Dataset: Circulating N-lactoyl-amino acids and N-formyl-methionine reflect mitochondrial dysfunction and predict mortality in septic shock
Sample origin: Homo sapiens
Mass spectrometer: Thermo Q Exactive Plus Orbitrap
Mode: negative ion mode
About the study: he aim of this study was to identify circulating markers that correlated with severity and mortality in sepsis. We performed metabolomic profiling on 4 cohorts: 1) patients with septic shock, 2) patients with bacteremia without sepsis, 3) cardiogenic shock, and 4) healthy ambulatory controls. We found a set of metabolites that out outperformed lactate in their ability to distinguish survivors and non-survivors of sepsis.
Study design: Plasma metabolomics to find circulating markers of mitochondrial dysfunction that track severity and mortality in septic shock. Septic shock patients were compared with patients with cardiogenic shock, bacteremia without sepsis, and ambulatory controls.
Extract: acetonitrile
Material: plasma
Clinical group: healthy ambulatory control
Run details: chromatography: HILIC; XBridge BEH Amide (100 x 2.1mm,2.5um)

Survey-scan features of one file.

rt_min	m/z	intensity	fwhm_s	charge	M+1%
6.71	77.298	3.8e5	6	-	-
6.71	244.001	3.2e5	6	-	-
6.71	174.041	3.1e5	7	-	-
6.71	625.115	2.6e5	7	-	-
6.71	168.007	2.5e5	7	-	-
6.71	101.048	2.0e5	7	-	-
6.71	73.023	1.8e5	6	-	-
6.71	102.020	1.6e5	9	-	-
6.71	171.078	1.1e5	7	-	-
6.71	175.072	1.1e5	14	-	-
6.71	157.123	1.1e5	378	-	-
6.71	127.051	9.4e4	8	-	-
6.71	231.062	9.3e4	8	-	-
6.71	163.025	8.3e4	13	-	-
6.71	95.014	7.6e4	12	-	-
6.73	659.570	6.4e5	3	-	-
6.73	989.106	6.3e5	5	1	43
6.73	203.104	6.2e5	6	-	-
6.73	681.050	5.4e5	8	-	-
6.73	369.060	5.0e5	8	-	-
6.73	82.259	4.5e5	7	-	-
6.73	697.016	3.5e5	5	-	-
6.73	663.061	3.4e5	5	-	-
6.73	284.033	3.3e5	5	-	-
6.73	73.232	3.2e5	3	-	-
6.73	311.019	2.8e5	6	-	-
6.73	337.021	2.4e5	6	-	-
6.73	426.998	2.3e5	7	-	-
6.73	272.033	2.2e5	7	-	-
6.73	203.068	1.9e5	8	-	-
6.73	201.088	1.9e5	7	-	-
6.73	973.141	1.7e5	8	-	-
6.73	143.108	1.5e5	10	-	-
6.73	160.025	1.4e5	12	-	-
6.73	183.992	1.2e5	7	-	-
6.73	173.057	1.2e5	9	-	-
6.73	71.160	9.6e4	7	-	-
6.73	117.056	9.2e4	366	-	-
6.73	157.062	8.5e4	10	-	-
6.75	366.986	4.4e5	9	-	-
6.75	505.040	4.3e5	6	-	-
6.75	114.056	3.6e5	9	-	-
6.75	169.977	3.3e5	7	-	-
6.75	291.924	1.2e5	9	-	-
6.79	83.025	7.0e5	17	-	-
6.79	91.030	2.5e5	12	-	-
6.79	397.079	2.3e5	12	-	-
6.79	115.077	1.8e5	299	-	-
6.79	136.052	6.3e4	125	-	-
6.81	156.991	8.0e5	26	-	-
6.81	129.019	6.3e5	6	-	-
6.81	205.035	3.1e5	12	-	-
6.81	99.009	1.1e5	53	-	-
6.81	703.034	1.0e5	9	-	-
6.81	74.025	9.4e4	394	-	-
6.81	143.021	8.8e4	35	-	-
6.81	209.030	8.0e4	11	-	-
6.81	283.265	7.8e4	71	-	-
6.81	237.008	6.7e4	11	-	-
6.82	665.086	1.7e5	11	1	26
6.82	307.079	1.7e5	6	-	-
6.82	272.072	1.2e5	8	-	-
6.82	250.987	9.9e4	8	-	-
6.82	227.087	6.5e4	62	-	-
6.82	217.016	6.2e4	7	-	-
6.82	145.014	6.1e4	38	-	-
6.82	411.033	5.6e4	10	-	-
6.82	219.015	5.4e4	6	-	-
6.82	372.971	5.3e4	5	-	-
6.82	148.041	5.2e4	237	-	-
6.84	294.994	5.4e5	10	-	-
6.84	85.030	4.1e5	8	-	-
6.84	293.998	1.4e5	8	-	-
6.84	305.063	1.2e5	6	-	-
6.84	627.139	9.8e4	11	1	20
6.84	687.067	9.5e4	7	1	20
6.84	126.017	7.9e4	286	-	-
6.84	158.989	7.3e4	20	-	-
6.84	235.046	4.3e4	6	-	-
6.84	137.996	4.1e4	50	-	-
6.84	140.962	3.8e4	25	-	-
6.86	87.009	6.1e5	8	-	-
6.86	449.153	3.4e5	6	1	17
6.86	154.999	9.1e4	11	-	-
6.86	448.990	7.6e4	15	-	-
6.86	337.041	7.4e4	7	-	-
6.86	725.016	7.0e4	8	-	-
6.86	199.170	5.3e4	20	-	-
6.86	97.030	4.9e4	72	-	-
6.86	275.089	4.5e4	5	-	-
6.88	129.019	6.7e5	11	-	-
6.88	401.070	4.7e5	7	1	16
6.88	335.048	4.6e5	25	-	-
6.88	119.035	3.9e5	7	-	-
6.88	433.015	2.9e5	18	1	16
6.88	280.043	1.6e5	8	-	-
6.88	439.033	1.1e5	38	-	-
6.88	407.090	1.0e5	7	-	-
6.88	515.018	9.5e4	15	-	-
6.88	224.073	6.9e4	5	-	-
6.88	709.050	6.3e4	8	-	-
6.88	649.121	6.2e4	8	-	-
6.88	125.025	5.3e4	39	-	-
6.88	105.047	4.9e4	449	-	-
6.88	80.012	4.9e4	39	-	-
6.88	261.073	4.9e4	11	-	-
6.88	256.237	3.8e4	34	-	-
6.90	91.030	1.9e5	16	-	-
6.90	191.002	5.4e4	7	-	-
6.90	141.022	5.4e4	11	-	-
6.90	159.030	4.8e4	123	-	-
6.90	255.060	3.9e4	34	-	-
6.90	84.009	3.8e4	48	-	-
6.92	342.000	3.5e5	28	-	-
6.92	147.030	2.5e5	36	1	6
6.92	335.158	2.5e5	7	1	13
6.92	357.030	2.3e5	41	1	14
6.92	351.022	8.3e4	33	-	-
6.92	455.007	6.2e4	69	-	-
6.92	118.942	5.7e4	71	-	-
6.92	236.988	5.3e4	13	-	-
6.92	341.178	5.1e4	5	-	-
6.92	135.018	3.8e4	24	-	-
6.92	219.051	3.7e4	30	-	-
6.94	373.003	8.9e4	39	-	-
6.94	563.183	6.2e4	10	-	-
6.96	115.004	3.0e5	32	-	-
6.96	293.136	2.8e5	11	1	11
6.96	100.986	2.5e5	14	-	-
6.96	503.162	8.9e4	9	-	-
6.96	213.002	6.3e4	74	-	-
6.96	299.156	5.6e4	11	-	-
6.96	141.023	5.5e4	39	-	-
6.96	341.109	5.0e4	6	-	-
6.96	173.093	4.7e4	7	-	-
6.99	296.038	3.1e5	16	1	9
6.99	185.076	6.5e4	96	-	-
6.99	521.036	5.6e4	34	-	-
6.99	191.056	3.7e4	43	-	-
6.99	343.973	3.6e4	16	-	-
7.01	146.046	2.2e5	136	-	-
7.01	240.001	6.1e4	19	-	-
7.01	141.012	4.9e4	21	-	-
7.01	126.905	4.7e4	216	-	-
7.01	152.047	3.8e4	85	-	-
7.03	119.035	3.8e5	509	-	-
7.03	102.028	3.9e4	121	-	-
7.05	307.152	6.8e5	10	1	13
7.05	154.062	5.1e5	10	-	-
7.05	313.172	1.6e5	10	-	-
7.05	187.109	8.1e4	9	-	-
7.05	253.033	6.9e4	15	-	-
7.05	389.155	6.9e4	8	-	-
7.07	343.002	8.6e4	25	-	-
7.07	240.016	6.3e4	13	-	-
7.07	74.007	5.6e4	14	-	-
7.09	120.013	5.1e5	14	1	3
7.09	260.999	4.6e5	22	1	6
7.09	165.041	1.5e5	112	-	-
7.09	151.985	1.2e5	13	-	-
7.09	300.991	1.1e5	19	-	-
7.09	276.973	5.2e4	17	-	-
7.09	382.994	4.9e4	15	-	-
7.09	425.005	4.1e4	23	-	-
7.09	79.958	3.9e4	18	-	-
7.09	157.087	3.9e4	518	-	-
7.09	320.062	3.9e4	6	-	-
7.11	119.976	2.4e5	14	-	-
7.11	122.976	1.5e5	14	-	-
7.11	103.004	5.7e4	166	-	-
7.11	82.954	5.3e4	64	-	-
7.13	200.945	5.0e4	70	-	-
7.18	195.051	3.2e5	94	-	-
7.18	135.030	2.2e5	109	-	-
7.18	295.005	4.3e4	70	-	-
7.18	102.056	4.0e4	188	-	-
7.18	149.046	3.8e4	93	-	-
7.20	242.052	5.0e4	89	-	-
7.22	154.062	8.0e5	12	-	-
7.22	168.078	4.4e4	43	-	-
7.22	202.120	3.6e4	14	-	-
7.33	154.062	7.9e5	24	-	-
7.33	161.046	7.9e5	16	-	-
7.33	141.012	5.0e4	57	-	-
7.35	100.986	2.7e5	249	-	-
7.37	156.991	5.2e5	52	-	-
7.37	114.980	5.9e4	275	-	-
7.42	215.033	1.4e5	94	-	-
7.44	181.010	5.8e5	268	-	-
7.44	182.032	3.3e5	115	-	-
7.44	142.996	7.5e4	77	-	-
7.44	217.030	4.9e4	79	-	-
7.44	139.026	4.9e4	105	-	-
7.46	368.977	5.9e4	60	-	-
7.46	221.053	4.6e4	61	-	-
7.46	274.141	4.5e4	9	-	-
7.48	167.021	1.3e5	109	-	-
7.53	204.971	1.6e5	69	-	-
7.53	286.974	9.7e4	63	-	-
7.53	387.027	5.0e4	55	-	-
7.55	116.929	6.3e5	35	-	-
7.55	246.981	2.9e5	68	1	7
7.55	263.013	1.5e5	66	-	-
7.55	328.985	1.3e5	64	-	-
7.55	270.943	3.8e4	65	-	-
7.57	201.136	1.3e5	11	-	-
7.57	305.023	1.1e5	68	-	-
7.57	345.016	1.0e5	60	-	-
7.57	344.959	6.7e4	64	-	-
7.57	410.988	6.5e4	63	-	-
7.57	182.989	5.2e4	79	-	-
7.57	426.961	3.8e4	61	-	-
7.59	220.945	8.8e4	69	-	-
7.59	302.948	5.7e4	65	-	-
7.68	116.973	6.6e4	71	-	-
7.70	200.987	5.2e4	66	-	-
7.77	91.030	1.7e5	20	-	-
7.77	223.020	1.6e5	75	1	7
7.86	262.955	1.1e5	65	-	-
7.86	364.961	7.0e4	42	-	-
7.86	196.984	4.8e4	74	-	-
7.88	282.958	1.4e5	45	-	-
7.90	183.016	5.8e4	96	-	-
7.90	143.992	3.9e4	50	-	-
7.97	298.932	5.4e4	42	-	-
7.99	187.120	2.9e5	13	1	9
7.99	269.124	5.6e4	12	-	-
8.01	154.062	6.0e5	13	-	-
8.03	213.086	7.8e4	15	-	-
8.05	337.111	1.8e5	16	1	11
8.05	359.093	7.1e4	12	-	-
8.05	311.146	5.4e4	17	-	-
8.07	195.086	2.9e5	15	1	8
8.07	277.090	1.8e5	15	-	-
8.07	293.064	1.6e5	19	-	-
8.07	375.067	8.0e4	14	-	-
8.07	419.114	7.1e4	14	-	-
8.07	178.060	6.6e4	14	-	-
8.07	327.177	5.6e4	10	-	-
8.09	369.198	3.0e5	11	1	14
8.09	91.030	1.7e5	27	-	-
8.09	347.216	1.1e5	10	-	-
8.09	155.046	1.1e5	104	-	-
8.09	156.078	8.9e4	15	-	-
8.09	231.063	5.0e4	16	-	-
8.09	521.328	4.2e4	9	-	-
8.09	467.176	3.6e4	12	-	-
8.11	271.082	1.3e5	16	-	-
8.11	305.048	9.8e4	28	-	-
8.11	174.102	9.4e4	14	-	-
8.11	107.046	9.0e4	90	-	-
8.11	118.051	8.6e4	89	-	-
8.11	104.036	7.7e4	97	-	-
8.11	258.082	7.4e4	12	-	-
8.13	154.062	8.2e5	20	1	7
8.13	189.125	1.9e5	10	1	10
8.13	145.092	1.1e5	5	-	-
8.13	451.201	7.4e4	12	-	-
8.13	151.026	5.3e4	85	-	-
8.13	186.077	4.3e4	38	-	-
8.13	168.078	4.1e4	22	-	-
8.13	398.124	3.9e4	24	-	-
8.15	325.162	3.2e5	12	1	13
8.15	341.192	2.5e5	11	1	16
8.15	331.182	7.1e4	14	-	-
8.15	193.035	7.0e4	80	-	-
8.15	423.195	5.9e4	11	-	-
8.15	296.038	5.3e4	26	-	-
8.15	317.046	4.5e4	20	-	-
8.15	197.093	4.1e4	28	-	-
8.17	159.114	5.2e5	9	1	7
8.17	114.020	1.2e5	521	-	-
8.17	230.076	1.2e5	14	-	-
8.17	131.046	6.2e4	90	-	-
8.17	243.075	4.4e4	16	-	-
8.19	319.064	7.8e5	16	1	8
8.19	185.091	2.3e5	16	1	9
8.19	313.186	2.1e5	14	1	12
8.19	293.176	1.6e5	212	-	-
8.19	313.090	1.0e5	14	-	-
8.19	229.081	5.7e4	19	-	-
8.19	331.100	5.2e4	14	-	-
8.19	361.111	4.8e4	14	-	-
8.19	299.170	4.8e4	20	-	-
8.19	126.031	3.9e4	502	-	-
8.19	397.041	3.8e4	21	-	-
8.21	227.102	3.2e5	25	1	9
8.21	265.057	1.2e5	19	-	-
8.21	146.966	1.1e5	72	-	-
8.21	145.040	7.0e4	11	-	-
8.21	309.105	5.4e4	19	-	-
8.21	347.060	4.8e4	21	-	-
8.21	203.057	4.2e4	22	-	-
8.23	267.094	1.0e5	16	-	-
8.26	145.051	3.8e4	107	-	-
8.36	91.030	1.7e5	5	-	-
8.36	344.004	5.2e4	10	-	-
8.47	278.001	5.1e4	227	-	-
8.49	328.985	5.9e4	207	-	-
8.58	91.030	1.6e5	5	-	-
8.66	171.139	4.3e4	352	-	-
8.73	191.011	6.6e4	30	-	-
8.79	116.929	7.1e5	77	-	-
8.84	205.035	3.8e4	88	-	-
8.92	425.998	1.6e5	61	-	-
8.94	191.029	9.2e4	79	-	-
8.94	485.936	5.5e4	57	-	-
8.97	91.030	1.8e5	19	-	-
8.97	190.932	5.4e4	12	-	-
8.99	191.011	1.1e5	49	-	-
8.99	191.027	8.0e4	62	-	-
8.99	344.013	5.0e4	58	-	-
9.03	343.004	7.3e4	44	-	-
9.03	191.107	6.4e4	22	-	-
9.03	590.005	3.6e4	57	-	-
9.05	463.954	9.6e4	66	-	-
9.05	508.001	7.4e4	64	-	-
9.07	190.036	1.5e5	79	-	-
9.07	294.994	1.0e5	51	-	-
9.09	342.000	6.5e5	52	-	-
9.09	465.991	4.8e4	71	-	-
9.09	300.005	4.0e4	53	-	-
9.09	688.997	3.8e4	43	-	-
9.12	273.891	4.8e4	64	-	-
9.14	346.000	1.8e5	56	-	-
9.16	461.965	7.2e4	65	1	19
9.18	193.024	1.8e5	78	-	-
9.18	710.980	3.7e4	40	-	-
9.20	191.013	9.1e4	22	-	-
9.20	343.978	5.6e4	40	-	-
9.25	91.030	1.7e5	26	-	-
9.27	190.934	4.6e4	18	-	-
9.31	191.108	5.2e4	29	-	-
9.33	543.968	3.6e4	69	-	-
9.40	344.959	3.8e4	197	-	-
9.44	200.987	1.2e5	137	-	-
9.53	91.030	1.6e5	9	-	-
9.57	78.959	4.0e5	350	-	-
9.68	91.030	1.6e5	42	-	-
9.75	191.012	6.0e4	22	-	-
10.05	116.929	8.3e5	66	-	-
10.23	116.929	8.2e5	17	-	-
10.34	282.958	1.4e5	277	-	-
10.38	91.030	1.5e5	26	-	-
10.65	118.918	3.9e4	147	-	-
10.78	247.990	5.1e4	194	-	-
10.80	91.030	1.4e5	33	-	-
10.82	122.025	8.6e4	16	-	-
10.93	298.932	7.5e4	257	-	-
10.95	260.976	1.6e5	277	-	-
11.02	380.935	4.3e4	153	-	-
11.06	278.932	4.0e4	256	-	-
11.09	345.015	6.0e4	248	-	-
11.13	178.973	4.2e5	293	-	-
11.15	216.929	6.7e4	246	-	-
11.17	364.961	7.1e4	192	-	-
11.20	122.025	8.5e4	16	-	-
11.20	191.011	4.5e4	38	-	-
11.22	387.027	4.0e4	265	-	-
11.28	256.951	4.1e4	246	-	-
11.33	91.030	1.2e5	5	-	-
11.37	156.991	5.3e5	361	-	-
11.44	122.025	8.5e4	11	-	-
11.44	191.011	5.2e4	33	-	-
11.50	77.016	4.0e4	475	-	-
11.61	122.025	8.7e4	9	-	-
11.66	194.947	5.7e4	247	-	-
11.72	191.012	5.2e4	48	-	-
12.01	91.030	1.2e5	11	-	-
12.16	174.947	2.6e5	312	-	-
12.21	191.011	5.1e4	26	-	-
12.38	191.012	4.9e4	36	-	-
12.69	191.012	5.1e4	41	-	-
12.71	191.013	4.2e4	20	-	-
12.76	91.030	1.0e5	17	-	-
13.31	270.889	4.3e4	78	-	-
13.38	74.025	5.8e4	12	-	-
13.44	255.881	5.7e4	95	-	-
13.51	273.891	1.4e5	92	-	-
13.51	91.030	1.2e5	45	-	-
13.51	191.012	4.2e4	45	-	-
13.53	234.914	5.0e4	54	-	-
13.55	143.916	1.8e5	109	-	-
13.57	99.926	8.3e4	100	-	-
13.66	91.030	1.1e5	7	-	-
13.73	196.904	2.0e5	75	-	-
13.73	118.927	8.5e4	82	-	-
13.73	252.925	7.4e4	183	-	-
13.77	91.030	1.1e5	11	-	-
13.79	195.906	7.6e5	80	-	-
13.79	192.911	2.6e5	74	-	-
13.79	273.883	1.5e5	79	-	-
13.86	172.950	3.7e4	87	-	-
13.88	272.884	7.2e5	86	-	-
13.88	284.920	5.4e4	86	-	-
13.97	117.929	3.2e5	88	-	-
13.97	114.934	1.5e5	84	-	-
13.97	196.910	6.0e4	76	-	-
13.99	350.861	1.4e5	76	-	-
14.01	232.979	6.5e5	212	-	-
